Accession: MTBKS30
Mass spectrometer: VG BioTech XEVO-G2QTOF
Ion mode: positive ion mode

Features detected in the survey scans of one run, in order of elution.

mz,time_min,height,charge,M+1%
130.005,3.90,2.0e2,-,-
387.211,3.90,1.7e2,-,-
511.194,3.92,1.6e2,-,-
373.134,3.92,1.4e2,-,-
182.986,3.93,2.2e2,-,-
253.146,3.95,4.3e2,-,-
223.131,3.95,2.4e2,-,-
347.165,3.95,1.8e2,-,-
586.173,3.95,1.8e2,-,-
549.194,3.95,1.3e2,-,-
107.069,3.96,1.4e2,-,-
633.208,3.96,1.4e2,-,-
371.196,3.97,3.1e2,-,-
110.020,3.97,2.8e2,-,-
181.122,3.97,2.1e2,-,-
169.977,3.97,2.0e2,-,-
235.181,3.97,1.5e2,-,-
289.167,3.98,4.6e2,-,-
235.133,3.98,4.0e2,-,-
181.049,3.98,1.8e2,-,-
211.132,3.98,1.6e2,-,-
419.159,3.98,1.4e2,-,-
135.078,3.98,1.3e2,-,-
173.132,3.98,1.3e2,-,-
835.279,3.98,1.3e2,-,-
130.008,3.99,2.6e2,-,-
227.128,3.99,2.2e2,-,-
837.316,3.99,2.1e2,-,-
417.156,3.99,2.0e2,-,-
629.161,3.99,1.9e2,-,-
271.155,3.99,1.7e2,-,-
533.129,4.01,2.0e2,-,-
503.185,4.01,1.5e2,-,-
355.113,4.02,3.3e2,-,-
563.187,4.02,1.3e2,-,-
599.201,4.03,1.9e2,-,-
579.202,4.03,1.5e2,-,-
583.150,4.03,1.3e2,-,-
111.019,4.03,3.1e2,-,-
169.976,4.03,2.2e2,-,-
534.255,4.03,1.4e2,-,-
135.116,4.03,1.4e2,-,-
387.202,4.03,1.2e2,-,-
733.727,4.04,4.7e2,-,-
611.154,4.04,4.3e2,-,-
130.966,4.04,3.0e2,-,-
227.166,4.05,3.6e2,-,-
129.126,4.05,3.3e2,-,-
917.409,4.05,2.2e2,-,-
203.142,4.05,1.5e2,-,-
916.887,4.05,1.4e2,-,-
154.990,4.05,1.4e2,-,-
917.153,4.05,2.2e2,-,-
734.127,4.05,2.1e2,-,-
518.016,4.06,2.0e2,-,-
102.013,4.06,1.3e2,-,-
302.040,4.07,3.6e2,-,-
761.258,4.07,2.2e2,-,-
145.049,4.07,1.4e2,-,-
301.027,4.08,4.0e2,-,-
289.072,4.08,3.6e2,-,-
227.162,4.08,1.7e2,-,-
137.093,4.08,1.5e2,-,-
608.285,4.10,1.5e2,-,-
210.155,4.10,1.4e2,-,-
133.099,4.12,3.6e2,-,-
447.087,4.12,2.0e2,-,-
274.148,4.16,3.4e2,-,-
292.159,4.16,2.4e2,-,-
950.128,4.16,1.7e2,-,-
449.067,4.17,1.8e2,-,-
330.152,4.17,1.3e2,-,-
643.171,4.18,3.5e2,-,-
442.223,4.18,3.0e2,-,-
671.168,4.18,2.8e2,-,-
549.173,4.18,2.4e2,-,-
181.123,4.18,2.2e2,-,-
186.950,4.18,1.4e2,-,-
224.170,4.18,1.3e2,-,-
315.129,4.19,2.7e2,-,-
653.145,4.19,2.6e2,-,-
225.157,4.19,1.6e2,-,-
596.181,4.20,2.8e2,-,-
653.170,4.20,2.6e2,-,-
835.261,4.20,4.5e2,-,-
315.137,4.20,3.6e2,-,-
581.213,4.20,3.2e2,-,-
328.160,4.20,2.8e2,-,-
163.109,4.20,2.6e2,-,-
836.277,4.20,2.2e2,-,-
594.313,4.20,2.2e2,-,-
182.983,4.20,1.8e2,-,-
448.087,4.20,1.6e2,-,-
183.134,4.20,1.2e2,-,-
581.203,4.21,3.8e2,-,-
225.148,4.21,2.6e2,-,-
119.084,4.21,1.6e2,-,-
355.107,4.22,3.8e2,-,-
163.112,4.22,2.0e2,-,-
158.000,4.23,4.2e2,-,-
128.951,4.23,2.7e2,-,-
317.063,4.23,2.4e2,-,-
625.180,4.24,4.3e2,-,-
636.250,4.24,3.6e2,-,-
233.120,4.24,2.3e2,-,-
355.097,4.24,2.2e2,-,-
435.168,4.24,2.2e2,-,-
707.245,4.24,1.5e2,-,-
211.128,4.24,1.2e2,-,-
123.082,4.24,1.2e2,-,-
625.154,4.25,2.5e2,-,-
224.166,4.25,1.4e2,-,-
141.092,4.29,2.4e2,-,-
109.099,4.29,2.2e2,-,-
473.203,4.29,1.9e2,-,-
253.145,4.29,1.7e2,-,-
223.132,4.29,1.6e2,-,-
147.119,4.29,1.3e2,-,-
858.357,4.29,1.2e2,-,-
547.219,4.30,3.8e2,-,-
193.161,4.30,2.2e2,-,-
695.292,4.30,2.0e2,-,-
195.133,4.30,1.7e2,-,-
139.112,4.30,1.3e2,-,-
638.159,4.31,2.2e2,-,-
837.292,4.31,2.1e2,-,-
205.084,4.31,1.8e2,-,-
341.147,4.31,1.8e2,-,-
387.195,4.31,1.3e2,-,-
135.081,4.32,2.0e2,-,-
237.146,4.32,1.7e2,-,-
177.053,4.32,1.5e2,-,-
225.149,4.34,2.6e2,-,-
484.211,4.35,3.0e2,-,-
650.246,4.35,2.6e2,-,-
405.128,4.36,4.4e2,-,-
147.930,4.36,1.3e2,-,-
173.132,4.38,3.8e2,-,-
451.111,4.38,2.9e2,-,-
411.162,4.38,2.9e2,-,-
163.147,4.38,2.7e2,-,-
154.988,4.38,2.2e2,-,-
565.156,4.38,1.9e2,-,-
112.017,4.41,1.5e2,-,-
251.124,4.43,4.3e2,-,-
604.255,4.43,2.0e2,-,-
448.214,4.43,1.9e2,-,-
527.196,4.43,1.3e2,-,-
151.111,4.44,4.0e2,-,-
744.939,4.44,3.5e2,-,-
930.911,4.44,1.9e2,-,-
143.038,4.44,1.6e2,-,-
181.124,4.44,1.2e2,-,-
745.143,4.45,2.8e2,-,-
398.159,4.45,2.7e2,-,-
163.149,4.45,2.1e2,-,-
930.668,4.45,1.4e2,2,56
181.117,4.45,1.2e2,-,-
171.994,4.47,1.8e2,-,-
837.277,4.47,1.7e2,-,-
169.122,4.47,1.4e2,-,-
193.120,4.47,1.4e2,-,-
855.312,4.47,1.2e2,-,-
678.233,4.48,2.7e2,-,-
646.249,4.48,2.1e2,-,-
583.229,4.48,2.0e2,-,-
651.203,4.48,1.6e2,-,-
580.422,4.49,3.8e2,-,-
286.126,4.49,3.1e2,-,-
590.262,4.49,1.6e2,-,-
637.240,4.51,3.2e2,-,-
631.196,4.51,2.9e2,-,-
173.130,4.51,2.8e2,-,-
632.207,4.51,2.5e2,-,-
153.125,4.51,1.7e2,-,-
193.156,4.55,2.7e2,-,-
134.101,4.55,2.4e2,-,-
147.115,4.55,1.8e2,-,-
450.102,4.55,1.7e2,-,-
184.986,4.55,1.5e2,-,-
175.148,4.55,1.4e2,-,-
629.158,4.57,2.8e2,-,-
301.078,4.57,2.5e2,-,-
637.260,4.57,2.2e2,-,-
425.131,4.57,1.2e2,-,-
165.126,4.58,2.4e2,-,-
171.991,4.58,1.6e2,-,-
1001.394,4.58,1.5e2,-,-
466.131,4.58,1.2e2,-,-
301.066,4.59,4.2e2,-,-
727.187,4.59,3.4e2,-,-
447.210,4.59,1.6e2,-,-
706.231,4.60,4.3e2,-,-
111.019,4.60,3.9e2,-,-
705.261,4.60,2.3e2,-,-
536.122,4.60,1.9e2,-,-
855.323,4.60,1.8e2,-,-
536.106,4.60,1.6e2,-,-
706.242,4.61,4.5e2,-,-
588.274,4.61,2.2e2,-,-
